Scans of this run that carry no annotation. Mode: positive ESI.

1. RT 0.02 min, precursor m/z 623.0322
125.990 = 37; 289.942 = 55; 290.927 = 47; 291.938 = 49; 329.959 = 51; 331.954 = 105; 351.959 = 84; 353.957 = 49; 373.960 = 44; 393.971 = 201; 413.974 = 127; 415.974 = 129; 455.986 = 189; 457.983 = 74; 475.995 = 209; 477.989 = 358; 478.988 = 42; 540.006 = 888; 541.007 = 106; 558.016 = 286; 559.020 = 42; 623.032 = 1000

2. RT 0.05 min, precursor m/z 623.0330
274.931 = 39; 289.942 = 62; 290.927 = 39; 291.936 = 41; 331.954 = 116; 333.947 = 36; 351.957 = 96; 373.965 = 42; 393.970 = 230; 395.964 = 39; 413.977 = 173; 415.973 = 114; 416.961 = 37; 455.988 = 187; 457.986 = 84; 475.994 = 236; 477.989 = 393; 478.984 = 47; 540.007 = 1000; 541.008 = 137; 558.016 = 285; 623.032 = 992

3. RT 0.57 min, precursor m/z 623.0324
269.937 = 40; 287.946 = 49; 289.941 = 72; 290.926 = 47; 331.952 = 135; 351.958 = 109; 353.956 = 70; 373.961 = 45; 393.971 = 226; 395.965 = 43; 413.974 = 117; 415.973 = 150; 455.988 = 184; 457.978 = 51; 475.993 = 226; 477.989 = 408; 478.984 = 47; 540.005 = 975; 541.007 = 152; 558.016 = 355; 559.020 = 53; 623.031 = 1000

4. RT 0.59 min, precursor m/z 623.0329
125.991 = 40; 287.946 = 46; 289.942 = 66; 290.924 = 40; 331.953 = 107; 333.946 = 38; 349.966 = 38; 351.960 = 78; 393.971 = 209; 395.967 = 48; 413.977 = 133; 415.971 = 139; 455.987 = 193; 457.982 = 57; 475.993 = 179; 477.989 = 345; 478.987 = 55; 540.006 = 946; 541.013 = 96; 558.015 = 344; 559.021 = 36; 623.032 = 1000

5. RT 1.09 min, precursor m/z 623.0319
204.973 = 37; 287.946 = 41; 289.942 = 38; 291.933 = 39; 331.955 = 144; 349.962 = 38; 351.958 = 84; 353.953 = 52; 373.963 = 42; 393.969 = 198; 413.978 = 143; 415.975 = 137; 455.988 = 141; 457.984 = 99; 475.992 = 178; 477.990 = 397; 478.992 = 50; 540.007 = 975; 541.009 = 125; 558.020 = 279; 559.022 = 55; 623.033 = 1000

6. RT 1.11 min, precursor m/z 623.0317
269.934 = 41; 287.946 = 45; 289.940 = 79; 290.925 = 72; 311.948 = 51; 329.955 = 45; 331.951 = 142; 351.964 = 54; 373.960 = 60; 393.971 = 179; 395.960 = 55; 413.969 = 129; 415.967 = 126; 455.985 = 151; 457.980 = 57; 475.988 = 210; 477.986 = 310; 540.003 = 953; 541.004 = 144; 558.016 = 351; 559.017 = 48; 623.029 = 1000

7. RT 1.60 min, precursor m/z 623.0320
269.936 = 35; 287.947 = 44; 289.940 = 37; 309.952 = 34; 329.957 = 51; 331.954 = 118; 351.961 = 67; 353.955 = 69; 393.969 = 205; 413.977 = 109; 415.972 = 138; 455.987 = 176; 457.980 = 56; 475.993 = 213; 477.990 = 383; 478.986 = 33; 540.007 = 917; 541.010 = 99; 558.018 = 259; 559.019 = 44; 623.033 = 1000

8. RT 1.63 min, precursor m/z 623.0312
289.942 = 71; 290.926 = 46; 291.937 = 52; 309.950 = 40; 331.953 = 102; 351.960 = 77; 353.957 = 50; 393.971 = 218; 395.963 = 48; 413.976 = 142; 415.973 = 136; 416.956 = 48; 455.986 = 184; 457.982 = 74; 475.995 = 240; 477.989 = 350; 478.991 = 62; 540.006 = 1000; 541.008 = 131; 558.016 = 311; 559.018 = 47; 623.033 = 947

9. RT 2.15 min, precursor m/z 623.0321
204.972 = 37; 289.943 = 41; 290.927 = 48; 291.940 = 41; 329.955 = 43; 331.953 = 84; 333.953 = 38; 351.963 = 71; 373.962 = 36; 393.970 = 186; 395.965 = 41; 413.976 = 141; 415.972 = 143; 455.987 = 175; 457.984 = 66; 475.993 = 185; 477.989 = 357; 540.005 = 1000; 541.009 = 116; 558.018 = 290; 559.020 = 39; 623.032 = 858

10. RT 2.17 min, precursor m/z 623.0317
125.991 = 50; 269.939 = 49; 289.941 = 80; 290.925 = 51; 291.937 = 52; 329.958 = 47; 331.954 = 116; 351.959 = 86; 353.954 = 47; 393.968 = 255; 395.966 = 50; 413.978 = 151; 415.972 = 157; 455.989 = 201; 457.981 = 66; 475.992 = 227; 477.990 = 384; 478.991 = 63; 540.005 = 1000; 541.007 = 113; 558.016 = 327; 623.032 = 996

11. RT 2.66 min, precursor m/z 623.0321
289.941 = 78; 309.954 = 40; 329.957 = 42; 331.955 = 90; 351.960 = 74; 353.956 = 40; 354.940 = 43; 391.974 = 40; 393.969 = 234; 395.962 = 42; 413.977 = 125; 415.971 = 106; 455.988 = 214; 457.982 = 73; 475.994 = 226; 477.990 = 408; 478.992 = 51; 540.007 = 1000; 541.009 = 122; 558.018 = 307; 559.020 = 65; 623.032 = 994

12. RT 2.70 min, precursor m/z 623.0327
248.980 = 36; 269.934 = 52; 289.945 = 52; 291.938 = 43; 331.952 = 112; 333.947 = 38; 351.958 = 75; 353.952 = 61; 373.967 = 37; 393.971 = 194; 395.962 = 46; 413.976 = 161; 415.971 = 131; 455.989 = 169; 457.985 = 52; 475.994 = 213; 477.990 = 356; 478.987 = 47; 540.005 = 987; 541.010 = 121; 558.015 = 289; 623.032 = 1000

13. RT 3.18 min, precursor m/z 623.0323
269.938 = 40; 287.949 = 45; 289.942 = 51; 291.939 = 38; 329.956 = 41; 331.954 = 94; 351.958 = 90; 353.954 = 59; 373.966 = 48; 393.972 = 202; 413.977 = 147; 415.971 = 156; 455.987 = 212; 457.981 = 73; 475.992 = 207; 477.989 = 380; 478.983 = 59; 540.006 = 1000; 541.008 = 175; 558.018 = 319; 559.017 = 43; 623.031 = 924

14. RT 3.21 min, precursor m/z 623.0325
125.990 = 36; 269.939 = 37; 289.941 = 65; 331.952 = 114; 351.958 = 72; 353.955 = 46; 393.970 = 212; 395.965 = 61; 413.976 = 117; 415.972 = 112; 416.962 = 35; 455.985 = 165; 457.981 = 51; 475.994 = 214; 477.989 = 334; 478.988 = 40; 540.005 = 910; 541.009 = 142; 558.016 = 279; 623.032 = 1000

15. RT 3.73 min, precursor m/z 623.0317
245.937 = 53; 269.936 = 42; 289.945 = 76; 291.938 = 56; 311.953 = 42; 329.957 = 51; 331.953 = 90; 351.962 = 79; 353.956 = 55; 373.968 = 50; 393.970 = 177; 413.975 = 117; 415.969 = 121; 455.988 = 242; 457.986 = 65; 475.991 = 223; 477.990 = 323; 478.996 = 52; 540.006 = 978; 541.010 = 125; 558.016 = 291; 623.033 = 1000

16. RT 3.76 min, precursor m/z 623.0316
125.988 = 39; 289.942 = 59; 329.959 = 39; 331.953 = 112; 351.959 = 96; 353.957 = 50; 393.969 = 215; 394.975 = 45; 395.971 = 45; 411.981 = 39; 413.976 = 146; 415.971 = 108; 455.987 = 175; 457.981 = 75; 475.994 = 219; 477.990 = 357; 478.991 = 39; 540.005 = 934; 541.009 = 122; 558.016 = 329; 559.017 = 46; 623.032 = 1000

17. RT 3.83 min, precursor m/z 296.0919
102.984 = 20; 168.079 = 72; 200.064 = 31; 213.061 = 18; 228.106 = 28; 236.069 = 266; 237.077 = 21; 238.079 = 32; 240.067 = 21; 263.089 = 19; 268.057 = 142; 268.097 = 40; 269.067 = 39; 282.071 = 18; 292.136 = 15; 296.091 = 1000

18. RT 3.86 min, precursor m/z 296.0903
114.028 = 16; 150.969 = 21; 166.931 = 19; 168.081 = 51; 200.074 = 47; 209.085 = 26; 226.052 = 18; 236.068 = 354; 237.071 = 71; 268.061 = 235; 269.066 = 26; 296.091 = 1000

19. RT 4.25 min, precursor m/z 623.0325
269.936 = 36; 287.946 = 36; 289.942 = 46; 290.933 = 36; 331.952 = 132; 351.957 = 78; 353.952 = 38; 393.972 = 185; 413.978 = 122; 415.971 = 115; 455.988 = 175; 457.981 = 37; 475.993 = 176; 477.991 = 376; 478.984 = 39; 540.005 = 1000; 541.006 = 112; 558.017 = 274; 559.018 = 47; 623.032 = 933

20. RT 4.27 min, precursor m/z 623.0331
125.992 = 37; 289.943 = 59; 290.928 = 36; 291.938 = 41; 331.956 = 97; 349.962 = 34; 351.960 = 64; 353.955 = 49; 373.965 = 60; 393.970 = 185; 411.980 = 50; 413.975 = 115; 415.973 = 142; 455.988 = 202; 457.982 = 60; 475.992 = 203; 477.987 = 345; 478.985 = 54; 540.006 = 1000; 541.008 = 119; 558.017 = 306; 623.032 = 958

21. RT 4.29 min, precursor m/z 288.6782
110.070 = 695; 111.076 = 37; 116.069 = 293; 124.088 = 20; 138.066 = 36; 139.070 = 26; 155.093 = 22; 166.060 = 41; 178.134 = 350; 179.140 = 27; 183.146 = 26; 206.129 = 74; 223.154 = 1000; 224.158 = 102; 234.121 = 67; 251.114 = 24; 251.150 = 544; 252.151 = 63

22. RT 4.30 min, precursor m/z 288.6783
95.060 = 21; 110.070 = 753; 111.073 = 37; 116.069 = 399; 117.075 = 23; 138.065 = 46; 166.060 = 36; 178.133 = 456; 179.139 = 36; 183.149 = 54; 193.132 = 20; 206.130 = 50; 211.141 = 27; 223.119 = 25; 223.155 = 1000; 224.157 = 128; 251.151 = 601; 252.148 = 107

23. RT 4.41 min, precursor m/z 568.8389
112.049 = 32; 129.102 = 37; 133.058 = 49; 184.102 = 24; 198.122 = 39; 213.086 = 143; 226.115 = 216; 228.167 = 39; 230.112 = 1000; 231.118 = 71; 232.111 = 22; 243.134 = 34; 311.200 = 54; 339.203 = 169; 341.202 = 23; 356.223 = 32; 468.192 = 58; 468.242 = 202; 468.317 = 23; 469.249 = 41; 553.333 = 28; 565.311 = 22

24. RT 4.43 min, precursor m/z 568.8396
129.101 = 100; 185.089 = 66; 186.077 = 62; 197.123 = 49; 204.105 = 46; 213.084 = 153; 214.089 = 60; 215.136 = 48; 226.118 = 258; 230.112 = 1000; 231.118 = 117; 312.156 = 72; 321.070 = 47; 327.238 = 48; 328.113 = 64; 329.166 = 52; 339.205 = 97; 369.214 = 43; 397.201 = 59; 468.244 = 333; 469.186 = 45; 469.247 = 73

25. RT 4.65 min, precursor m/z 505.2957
136.070 = 176; 153.069 = 48; 153.103 = 38; 155.077 = 51; 183.145 = 45; 211.154 = 43; 226.115 = 125; 229.154 = 1000; 230.116 = 313; 230.157 = 327; 231.112 = 66; 238.982 = 58; 249.158 = 171; 250.163 = 92; 262.105 = 40; 268.145 = 40; 325.187 = 42; 339.178 = 48; 339.198 = 50; 368.971 = 46; 440.244 = 59; 468.247 = 48

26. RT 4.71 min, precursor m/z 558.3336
110.073 = 135; 113.049 = 66; 136.062 = 84; 169.061 = 53; 171.152 = 87; 173.129 = 112; 176.066 = 65; 199.143 = 76; 209.094 = 68; 215.136 = 63; 217.139 = 66; 255.138 = 69; 263.141 = 583; 264.142 = 224; 266.124 = 62; 282.100 = 64; 310.979 = 62; 314.073 = 55; 343.229 = 55; 360.191 = 1000; 361.193 = 203; 362.224 = 55

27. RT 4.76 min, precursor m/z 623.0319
269.938 = 46; 289.940 = 113; 290.931 = 61; 291.935 = 42; 329.956 = 44; 331.952 = 111; 351.963 = 99; 353.956 = 58; 373.964 = 60; 393.970 = 247; 413.977 = 175; 415.975 = 152; 455.986 = 192; 457.984 = 81; 475.994 = 297; 477.990 = 415; 478.992 = 58; 540.006 = 995; 541.010 = 126; 558.016 = 354; 559.021 = 54; 623.033 = 1000

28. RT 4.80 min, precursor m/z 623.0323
287.946 = 57; 289.943 = 56; 309.954 = 44; 311.947 = 48; 331.952 = 120; 333.952 = 42; 351.959 = 79; 353.955 = 49; 373.965 = 59; 393.970 = 243; 395.963 = 41; 413.976 = 139; 415.973 = 118; 455.988 = 179; 457.982 = 54; 475.995 = 229; 477.990 = 387; 540.006 = 994; 541.010 = 90; 558.019 = 336; 559.024 = 42; 623.032 = 1000

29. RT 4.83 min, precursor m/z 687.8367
167.084 = 55; 184.108 = 64; 185.091 = 63; 186.120 = 66; 204.083 = 53; 211.109 = 52; 212.098 = 177; 217.083 = 117; 229.153 = 1000; 230.114 = 66; 230.157 = 133; 231.164 = 52; 288.120 = 99; 309.147 = 61; 397.203 = 53; 428.180 = 57; 440.254 = 175; 534.225 = 78; 619.284 = 74; 629.305 = 59; 641.385 = 56; 647.304 = 64

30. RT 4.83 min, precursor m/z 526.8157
98.026 = 45; 127.084 = 140; 155.080 = 201; 158.092 = 43; 166.086 = 49; 183.072 = 51; 183.143 = 62; 186.124 = 46; 189.084 = 55; 197.130 = 47; 217.127 = 49; 229.155 = 1000; 230.156 = 43; 274.153 = 53; 281.072 = 45; 284.134 = 67; 329.068 = 64; 359.209 = 47; 481.147 = 50; 512.286 = 54

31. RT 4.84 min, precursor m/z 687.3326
183.147 = 42; 184.110 = 61; 195.076 = 56; 212.100 = 318; 217.080 = 144; 218.081 = 73; 229.153 = 1000; 230.158 = 120; 231.157 = 55; 233.128 = 37; 288.120 = 69; 419.184 = 45; 423.224 = 44; 428.196 = 38; 440.251 = 134; 441.254 = 48; 516.203 = 51; 534.230 = 57; 619.273 = 51; 623.027 = 47; 629.286 = 49; 647.309 = 38

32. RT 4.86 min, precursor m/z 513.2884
116.067 = 60; 129.105 = 47; 171.149 = 207; 183.117 = 55; 199.141 = 179; 209.037 = 44; 217.133 = 180; 227.110 = 96; 245.113 = 1000; 246.112 = 181; 283.126 = 72; 332.125 = 59; 340.693 = 59; 342.181 = 124; 358.216 = 84; 360.222 = 45; 367.196 = 44; 427.270 = 105; 439.263 = 58; 455.268 = 118; 472.289 = 127; 486.274 = 77

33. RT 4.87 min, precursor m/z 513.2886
101.069 = 48; 120.079 = 150; 148.060 = 79; 171.148 = 221; 195.112 = 101; 199.142 = 100; 209.092 = 61; 217.129 = 103; 218.133 = 55; 227.102 = 49; 233.164 = 51; 245.113 = 1000; 246.115 = 107; 342.178 = 191; 343.181 = 61; 358.212 = 106; 375.244 = 53; 427.269 = 151; 455.266 = 189; 456.261 = 48; 472.294 = 100; 486.289 = 48

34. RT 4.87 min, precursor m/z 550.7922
133.060 = 86; 136.073 = 203; 156.101 = 69; 183.152 = 110; 213.087 = 174; 215.137 = 75; 217.133 = 261; 230.113 = 1000; 231.122 = 71; 233.126 = 72; 235.144 = 200; 236.147 = 76; 245.125 = 173; 263.138 = 73; 274.091 = 123; 303.149 = 72; 337.222 = 335; 338.228 = 103; 342.186 = 82; 365.212 = 145; 399.196 = 214; 548.037 = 72

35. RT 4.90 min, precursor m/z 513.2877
120.078 = 76; 126.053 = 73; 167.116 = 73; 171.147 = 260; 195.110 = 72; 199.143 = 97; 209.090 = 93; 217.131 = 198; 227.106 = 76; 245.113 = 1000; 246.121 = 78; 261.158 = 53; 342.184 = 339; 343.180 = 56; 355.159 = 65; 375.242 = 48; 427.268 = 137; 455.265 = 289; 456.264 = 66; 472.292 = 174; 473.294 = 72; 486.277 = 91

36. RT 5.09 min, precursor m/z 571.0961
226.024 = 40; 279.092 = 25; 293.012 = 157; 294.017 = 21; 301.072 = 1000; 302.075 = 159; 303.071 = 41

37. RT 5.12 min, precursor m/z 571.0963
156.009 = 21; 204.042 = 48; 226.025 = 38; 279.090 = 51; 293.013 = 156; 294.018 = 22; 301.072 = 1000; 302.076 = 141; 303.069 = 36; 363.011 = 23

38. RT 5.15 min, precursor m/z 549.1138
108.042 = 32; 124.085 = 81; 156.011 = 129; 158.004 = 33; 204.042 = 410; 205.037 = 33; 206.040 = 25; 213.117 = 63; 279.091 = 1000; 280.094 = 140; 281.085 = 54; 301.076 = 45

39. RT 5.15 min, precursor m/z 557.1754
124.078 = 48; 155.087 = 58; 156.014 = 62; 186.030 = 51; 201.033 = 47; 204.045 = 369; 256.128 = 56; 279.090 = 1000; 280.087 = 148; 281.085 = 91; 283.112 = 44; 323.054 = 51; 324.058 = 44; 330.175 = 40; 343.185 = 44; 349.146 = 42; 383.173 = 41; 402.843 = 48; 463.556 = 40

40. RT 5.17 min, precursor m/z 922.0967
126.053 = 45; 146.066 = 42; 184.107 = 42; 186.069 = 45; 193.098 = 39; 203.113 = 40; 204.084 = 76; 226.018 = 36; 229.153 = 39; 233.125 = 38; 244.125 = 45; 279.081 = 59; 292.100 = 53; 301.071 = 1000; 302.077 = 242; 303.072 = 56; 323.055 = 50; 422.126 = 36; 535.110 = 38; 756.267 = 41; 781.318 = 36; 801.746 = 51

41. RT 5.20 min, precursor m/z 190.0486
109.042 = 48; 116.048 = 94; 144.042 = 271; 149.965 = 47; 162.054 = 1000; 163.057 = 302; 169.032 = 47

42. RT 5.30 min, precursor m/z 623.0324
289.942 = 60; 291.936 = 43; 329.957 = 41; 331.953 = 142; 351.958 = 64; 353.955 = 71; 373.966 = 53; 391.972 = 40; 393.971 = 209; 395.962 = 40; 413.975 = 154; 415.972 = 141; 455.987 = 191; 457.990 = 64; 475.993 = 227; 477.988 = 393; 478.987 = 52; 540.006 = 1000; 541.008 = 119; 558.017 = 377; 559.019 = 65; 623.034 = 951

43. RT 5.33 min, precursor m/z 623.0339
269.939 = 45; 287.947 = 87; 289.940 = 96; 291.938 = 50; 329.955 = 65; 331.954 = 122; 333.949 = 55; 351.961 = 116; 353.958 = 46; 393.970 = 248; 413.978 = 183; 415.972 = 159; 455.989 = 191; 457.983 = 83; 475.994 = 241; 477.000 = 55; 477.988 = 447; 540.006 = 1000; 541.005 = 182; 558.015 = 384; 559.023 = 47; 623.033 = 980

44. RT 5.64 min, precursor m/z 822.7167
126.055 = 63; 138.053 = 133; 166.049 = 96; 167.033 = 206; 186.078 = 131; 186.115 = 98; 204.083 = 322; 229.155 = 312; 230.113 = 237; 232.078 = 131; 244.126 = 67; 274.092 = 1000; 275.094 = 165; 292.102 = 294; 314.171 = 55; 343.251 = 56; 383.229 = 417; 550.323 = 76; 627.346 = 193; 628.359 = 100; 728.373 = 56; 790.420 = 73

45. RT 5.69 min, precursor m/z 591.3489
105.068 = 30; 117.068 = 36; 191.084 = 32; 233.131 = 218; 234.136 = 34; 278.189 = 1000; 279.192 = 183

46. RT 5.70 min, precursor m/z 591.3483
105.068 = 35; 117.067 = 33; 191.083 = 27; 233.131 = 223; 234.134 = 38; 278.189 = 1000; 279.192 = 198

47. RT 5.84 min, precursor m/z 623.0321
269.934 = 45; 289.943 = 65; 290.928 = 43; 291.936 = 49; 331.952 = 128; 333.951 = 51; 351.960 = 80; 353.953 = 51; 373.964 = 59; 391.975 = 43; 393.969 = 222; 413.978 = 125; 415.974 = 169; 455.986 = 219; 457.981 = 80; 475.992 = 227; 477.989 = 412; 478.986 = 48; 540.005 = 1000; 541.003 = 100; 558.016 = 360; 623.031 = 906

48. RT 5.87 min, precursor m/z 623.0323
125.990 = 56; 269.936 = 49; 289.942 = 55; 311.949 = 50; 329.958 = 49; 331.951 = 93; 351.962 = 84; 353.952 = 103; 371.964 = 56; 393.968 = 188; 413.975 = 158; 415.972 = 140; 455.988 = 202; 456.987 = 40; 457.982 = 69; 475.992 = 187; 476.996 = 40; 477.988 = 362; 540.006 = 1000; 541.011 = 140; 558.016 = 329; 623.033 = 926

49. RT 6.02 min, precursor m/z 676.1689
147.075 = 56; 151.039 = 33; 187.108 = 45; 189.120 = 35; 229.154 = 42; 235.109 = 35; 245.103 = 45; 274.090 = 39; 311.087 = 49; 313.084 = 42; 331.152 = 37; 333.010 = 36; 333.062 = 1000; 334.060 = 211; 335.065 = 67; 363.175 = 36; 365.024 = 36; 366.093 = 690; 367.093 = 74; 368.106 = 42; 385.049 = 51; 667.261 = 35

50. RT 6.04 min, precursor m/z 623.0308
156.010 = 113; 156.076 = 137; 218.022 = 36; 245.105 = 49; 311.080 = 1000; 312.082 = 148; 313.078 = 59; 393.970 = 31; 415.974 = 22; 455.988 = 29; 475.992 = 37; 477.986 = 55; 540.005 = 150; 558.018 = 65; 623.031 = 158

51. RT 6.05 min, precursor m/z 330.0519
97.069 = 282; 108.043 = 436; 149.062 = 282; 156.008 = 573; 156.074 = 718; 180.010 = 270; 214.084 = 460; 240.002 = 359; 250.000 = 375; 250.134 = 298; 267.054 = 270; 269.080 = 278; 311.078 = 1000; 312.094 = 423; 324.921 = 302

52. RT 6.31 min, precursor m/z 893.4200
144.064 = 79; 167.036 = 139; 186.077 = 146; 197.129 = 72; 204.087 = 313; 205.092 = 92; 227.095 = 90; 229.150 = 81; 230.113 = 652; 231.117 = 81; 233.138 = 82; 244.132 = 103; 274.091 = 1000; 275.099 = 73; 292.060 = 67; 292.100 = 598; 344.184 = 182; 365.213 = 82; 495.176 = 90; 594.310 = 83; 691.335 = 71; 728.393 = 75

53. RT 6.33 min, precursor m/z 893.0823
167.033 = 98; 179.034 = 70; 186.075 = 104; 197.037 = 122; 204.085 = 441; 226.120 = 72; 227.100 = 123; 230.113 = 571; 231.115 = 87; 245.111 = 68; 256.080 = 139; 274.090 = 1000; 275.093 = 95; 292.102 = 380; 344.183 = 245; 345.178 = 134; 365.230 = 81; 453.246 = 72; 594.313 = 93; 728.393 = 87; 772.400 = 68; 891.456 = 97

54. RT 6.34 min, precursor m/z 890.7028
144.064 = 81; 186.073 = 135; 187.080 = 79; 196.057 = 98; 197.045 = 69; 204.084 = 319; 205.090 = 107; 215.053 = 139; 215.138 = 72; 230.112 = 731; 231.115 = 110; 256.082 = 164; 274.092 = 1000; 275.092 = 283; 292.102 = 591; 293.108 = 74; 344.175 = 124; 365.217 = 90; 495.185 = 125; 583.323 = 108; 594.323 = 93; 838.439 = 106

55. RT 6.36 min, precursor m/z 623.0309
289.944 = 43; 290.928 = 39; 291.944 = 41; 329.956 = 44; 331.952 = 85; 333.949 = 38; 351.964 = 76; 353.960 = 40; 373.963 = 42; 393.971 = 167; 413.977 = 139; 415.972 = 125; 455.990 = 212; 457.979 = 60; 475.992 = 199; 477.990 = 348; 478.981 = 42; 540.007 = 911; 541.006 = 111; 558.020 = 315; 559.026 = 39; 623.033 = 1000

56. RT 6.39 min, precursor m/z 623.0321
289.944 = 54; 290.927 = 56; 291.938 = 59; 331.951 = 118; 333.948 = 48; 351.961 = 105; 353.958 = 52; 373.961 = 42; 393.969 = 212; 395.972 = 39; 413.978 = 138; 415.971 = 88; 416.967 = 46; 455.989 = 197; 457.986 = 71; 475.995 = 247; 477.987 = 421; 478.996 = 38; 540.006 = 1000; 541.010 = 143; 558.015 = 272; 623.033 = 919

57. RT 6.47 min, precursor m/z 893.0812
167.032 = 70; 179.034 = 55; 186.074 = 83; 197.040 = 40; 204.086 = 227; 215.059 = 46; 227.099 = 44; 230.112 = 553; 231.118 = 40; 256.079 = 73; 274.091 = 1000; 275.097 = 156; 292.101 = 274; 293.102 = 40; 344.179 = 59; 365.218 = 70; 366.144 = 42; 495.186 = 83; 594.327 = 91; 657.242 = 42; 728.405 = 81; 838.456 = 60

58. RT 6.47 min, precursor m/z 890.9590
167.033 = 81; 179.037 = 63; 186.077 = 160; 197.041 = 106; 204.085 = 152; 229.155 = 50; 230.112 = 512; 231.112 = 99; 274.092 = 1000; 275.095 = 187; 292.102 = 352; 337.223 = 52; 344.180 = 84; 365.214 = 46; 365.230 = 51; 495.180 = 72; 583.328 = 89; 594.321 = 118; 653.365 = 51; 728.400 = 68; 838.434 = 54; 838.462 = 65

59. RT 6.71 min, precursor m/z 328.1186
115.036 = 39; 160.115 = 28; 163.028 = 30; 163.088 = 29; 197.124 = 31; 198.089 = 36; 241.065 = 51; 251.116 = 31; 254.086 = 78; 258.072 = 32; 282.076 = 458; 283.074 = 84; 284.098 = 38; 298.066 = 35; 300.085 = 1000; 301.089 = 246; 302.102 = 41; 319.116 = 36

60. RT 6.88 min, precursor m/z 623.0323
125.990 = 43; 245.937 = 51; 287.947 = 45; 289.943 = 67; 290.931 = 47; 291.934 = 52; 329.958 = 54; 331.954 = 114; 351.960 = 79; 393.972 = 197; 395.969 = 45; 413.979 = 118; 415.970 = 143; 455.987 = 177; 457.988 = 60; 475.994 = 220; 477.986 = 382; 540.005 = 1000; 541.005 = 90; 558.019 = 320; 559.022 = 56; 623.031 = 896

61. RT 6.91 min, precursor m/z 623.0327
269.935 = 52; 289.941 = 96; 291.934 = 46; 329.954 = 37; 331.953 = 120; 351.952 = 54; 393.972 = 204; 413.978 = 141; 415.973 = 164; 455.986 = 169; 457.987 = 39; 475.994 = 201; 477.988 = 376; 540.007 = 936; 541.008 = 104; 558.015 = 330; 559.019 = 37; 623.031 = 1000

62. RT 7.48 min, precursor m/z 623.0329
287.944 = 59; 289.940 = 104; 290.928 = 64; 322.103 = 330; 323.107 = 57; 329.955 = 62; 331.952 = 118; 333.947 = 58; 351.959 = 129; 393.969 = 263; 395.965 = 70; 413.975 = 219; 415.972 = 165; 455.987 = 227; 457.982 = 61; 475.991 = 215; 477.987 = 465; 478.991 = 62; 540.006 = 1000; 541.005 = 112; 558.015 = 333; 623.032 = 847

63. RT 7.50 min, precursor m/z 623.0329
288.929 = 46; 291.940 = 71; 322.106 = 73; 329.957 = 49; 331.954 = 85; 351.959 = 140; 353.958 = 83; 373.960 = 53; 393.970 = 243; 395.966 = 68; 413.975 = 179; 415.972 = 159; 455.986 = 213; 457.986 = 75; 475.991 = 266; 476.999 = 50; 477.991 = 366; 478.983 = 54; 540.006 = 970; 541.007 = 127; 558.016 = 309; 623.032 = 1000

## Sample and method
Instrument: maXis
Study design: Cutibacterium acnes and Staphylococcus aureus were grown alone and together in BHI liquid medium under anaerobic conditions for 3-5 days. Culture supernatants were extracted with XAD16 resin to compare the metabolites of monocultures and cocultures. Medium blanks, solvent blanks and a standard mix were also run.
Run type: standard
Method: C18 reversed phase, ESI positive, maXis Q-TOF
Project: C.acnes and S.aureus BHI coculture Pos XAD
